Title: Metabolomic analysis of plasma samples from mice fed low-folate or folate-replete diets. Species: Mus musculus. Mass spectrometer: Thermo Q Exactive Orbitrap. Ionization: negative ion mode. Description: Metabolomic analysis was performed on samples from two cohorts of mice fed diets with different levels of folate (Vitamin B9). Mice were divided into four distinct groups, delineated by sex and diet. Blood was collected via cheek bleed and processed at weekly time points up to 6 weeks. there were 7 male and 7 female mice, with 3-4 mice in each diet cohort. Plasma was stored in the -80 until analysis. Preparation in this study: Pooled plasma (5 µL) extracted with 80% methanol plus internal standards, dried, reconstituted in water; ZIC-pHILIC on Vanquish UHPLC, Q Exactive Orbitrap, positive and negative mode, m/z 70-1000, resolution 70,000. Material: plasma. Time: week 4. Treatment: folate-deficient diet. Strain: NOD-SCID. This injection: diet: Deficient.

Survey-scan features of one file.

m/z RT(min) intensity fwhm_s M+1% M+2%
290.069 7.99 2.6e4 7 - -
144.046 7.99 2.3e4 62 - -
279.164 7.99 2.1e4 29 - -
259.130 7.99 2.0e4 19 - -
190.036 7.99 2.0e4 18 - -
277.087 8.01 2.1e5 12 11 -
242.115 8.01 4.8e4 18 - -
172.955 8.01 4.3e4 11 - -
299.069 8.01 2.4e4 5 - -
244.119 8.03 3.4e4 42 - -
219.172 8.03 3.3e4 6 - -
251.078 8.03 2.5e4 8 - -
313.069 8.05 7.3e4 12 - -
132.031 8.05 5.1e4 11 - -
114.020 8.05 3.1e4 44 - -
184.968 8.05 2.3e4 85 - -
154.063 8.05 2.0e4 30 - -
219.165 8.05 2.0e4 22 - -
184.962 8.05 1.8e4 14 - -
370.870 8.07 7.4e4 79 - -
206.950 8.07 4.7e4 47 - -
301.105 8.07 2.7e4 12 - -
141.056 8.07 2.3e4 41 - -
156.944 8.09 1.2e5 94 - -
294.889 8.09 4.0e4 86 - -
166.049 8.09 2.7e4 12 - -
412.075 8.09 2.0e4 26 - -
210.914 8.09 2.0e4 22 - -
219.168 8.09 1.9e4 7 - -
393.958 8.09 1.8e4 8 - -
314.888 8.11 2.1e4 44 - -
138.988 8.11 1.8e4 8 - -
310.903 8.13 1.7e5 87 - -
244.906 8.13 4.9e4 37 - -
220.083 8.13 4.6e4 11 - -
180.959 8.13 3.9e4 35 - -
137.987 8.13 3.9e4 21 - -
254.907 8.13 2.5e4 37 - -
274.881 8.13 2.3e4 24 - -
362.003 8.13 2.1e4 8 - -
283.030 8.13 2.0e4 12 - -
194.940 8.15 1.4e5 44 - -
203.093 8.15 7.2e4 13 - -
140.978 8.15 6.2e4 118 - -
311.902 8.15 3.7e4 101 - -
357.885 8.15 3.1e4 118 - -
394.960 8.15 2.8e4 11 - -
312.900 8.15 2.8e4 60 - -
383.984 8.15 2.3e4 12 - -
288.058 8.15 1.8e4 19 - -
155.947 8.17 1.7e5 93 - -
188.940 8.17 1.0e5 42 - -
293.892 8.17 5.9e4 86 - -
175.062 8.17 5.9e4 21 - -
313.932 8.17 4.9e4 76 - -
308.996 8.17 3.2e4 11 - -
136.937 8.17 3.2e4 90 - -
238.008 8.17 3.1e4 7 - -
138.942 8.17 2.6e4 86 - -
276.055 8.17 2.6e4 8 - -
854.906 8.17 2.2e4 10 - -
204.031 8.17 2.0e4 16 - -
371.870 8.17 1.9e4 17 - -
97.030 8.17 1.9e4 23 - -
174.955 8.19 2.1e5 93 - -
102.056 8.19 1.9e5 12 - -
358.881 8.19 1.1e5 45 31 19
338.005 8.19 6.3e4 11 - -
156.955 8.19 5.9e4 37 - -
174.963 8.19 5.0e4 90 - -
398.874 8.19 4.4e4 37 - -
234.933 8.19 4.0e4 24 - -
436.859 8.19 3.7e4 41 - -
366.036 8.19 3.3e4 21 - -
146.083 8.19 2.6e4 20 - -
82.961 8.19 2.0e4 16 - -
164.039 8.21 1.5e5 12 - -
228.932 8.21 1.1e5 38 - -
134.973 8.21 1.0e5 41 - -
122.968 8.21 1.0e5 118 - -
111.020 8.21 7.1e4 14 - -
377.984 8.21 3.5e4 41 - -
279.907 8.21 2.9e4 91 - -
294.905 8.21 2.4e4 31 - -
162.961 8.23 1.4e5 43 - -
287.053 8.23 1.3e5 12 - -
151.077 8.23 1.9e4 30 - -
264.920 8.25 7.4e4 11 - -
266.918 8.25 5.5e4 11 - -
184.062 8.25 5.1e4 128 - -
400.954 8.25 4.8e4 11 - -
250.037 8.25 4.3e4 45 - -
167.012 8.25 4.0e4 9 - -
181.062 8.25 2.4e4 26 - -
159.030 8.25 2.4e4 27 - -
216.922 8.25 2.3e4 29 - -
241.072 8.25 2.1e4 80 - -
139.052 8.25 2.1e4 9 - -
140.072 8.27 1.2e5 141 - -
167.028 8.27 9.3e4 12 - -
